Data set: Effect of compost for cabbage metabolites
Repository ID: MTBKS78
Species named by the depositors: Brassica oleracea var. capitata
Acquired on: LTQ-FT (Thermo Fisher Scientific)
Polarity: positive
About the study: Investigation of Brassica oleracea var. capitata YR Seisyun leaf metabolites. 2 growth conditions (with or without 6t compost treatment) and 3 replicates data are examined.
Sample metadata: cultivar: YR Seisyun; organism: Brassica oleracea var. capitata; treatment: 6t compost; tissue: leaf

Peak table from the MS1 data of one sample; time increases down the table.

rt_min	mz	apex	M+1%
35.28	1101.765	1.1e4	-
35.28	545.943	1.1e4	-
35.32	463.131	9.5e3	-
35.35	382.029	2.5e4	-
35.35	1133.741	1.8e4	-
35.35	708.467	1.3e4	-
35.35	405.447	9.6e3	-
35.35	1146.750	9.3e3	-
35.39	309.997	2.0e4	-
35.39	541.614	1.4e4	-
35.39	224.185	1.3e4	-
35.42	223.552	9.4e3	-
35.42	142.097	8.0e3	-
35.45	188.016	2.2e4	-
35.45	188.019	1.8e4	-
35.45	1102.621	1.2e4	-
35.45	812.419	1.2e4	-
35.45	304.645	1.0e4	-
35.48	607.264	3.2e4	-
35.48	117.589	1.4e4	-
35.48	726.345	1.1e4	-
35.52	308.000	2.3e4	-
35.52	189.015	1.6e4	-
35.52	236.177	7.9e3	-
35.55	610.260	2.9e4	34
35.58	381.035	3.7e4	-
35.58	382.029	2.7e4	-
35.58	811.439	1.0e4	-
35.62	379.029	1.4e4	-
35.62	311.994	1.0e4	-
35.62	304.646	8.9e3	-
35.65	540.927	1.0e4	-
35.68	540.604	1.2e4	-
35.68	469.348	1.0e4	-
35.68	304.636	1.0e4	-
35.68	198.185	1.0e4	-
35.68	819.415	7.8e3	-
35.72	551.351	3.8e4	-
35.72	308.000	2.0e4	-
35.72	249.206	1.9e4	-
35.72	189.018	1.4e4	-
35.72	383.367	8.4e3	-
35.75	541.280	3.2e4	-
35.75	117.591	8.3e3	-
35.78	315.092	1.8e4	-
35.78	561.841	8.9e3	-
35.81	810.956	8.7e3	-
35.84	1132.737	2.1e4	-
35.84	223.546	7.9e3	-
35.88	381.035	3.3e4	-
35.88	308.000	2.0e4	-
35.88	608.266	1.3e4	-
35.91	188.019	2.3e4	-
36.01	1123.751	7.5e3	-
36.04	188.016	2.4e4	-
36.04	198.185	1.3e4	-
36.04	379.043	1.0e4	-
36.11	541.281	3.4e4	-
36.11	315.093	2.3e4	-
36.11	1123.716	1.3e4	-
36.11	223.545	9.5e3	-
36.14	380.037	1.7e4	-
36.14	612.290	9.1e3	-
36.17	188.019	2.1e4	-
36.21	834.521	1.4e4	-
36.21	545.944	1.3e4	-
36.21	708.467	1.3e4	-
36.21	189.017	1.3e4	-
36.21	833.500	7.5e3	-
36.24	382.029	2.9e4	-
36.24	1118.646	2.1e4	-
36.24	117.590	1.2e4	-
36.24	850.544	1.1e4	-
36.24	540.938	8.9e3	-
36.27	117.589	1.3e4	-
36.27	609.234	9.2e3	-
36.31	1104.705	1.3e4	-
36.34	188.017	2.0e4	-
36.34	612.207	1.8e4	-
36.34	376.021	1.1e4	-
36.34	1119.768	7.3e3	-
36.37	381.035	3.2e4	18
36.37	188.019	2.2e4	-
36.37	315.093	1.6e4	-
36.37	189.019	9.1e3	-
36.40	405.209	3.4e4	-
36.40	308.000	2.0e4	-
36.40	117.589	8.9e3	-
36.40	377.047	7.8e3	-
36.46	621.353	3.0e4	-
36.46	418.222	2.8e4	-
36.46	271.188	1.5e4	-
36.49	766.204	2.2e4	-
36.49	404.196	1.9e4	-
36.49	315.093	1.8e4	-
36.49	683.464	1.2e4	-
36.49	304.646	8.9e3	-
36.55	266.231	3.1e4	-
36.55	504.243	7.8e3	-
36.57	476.276	3.0e4	-
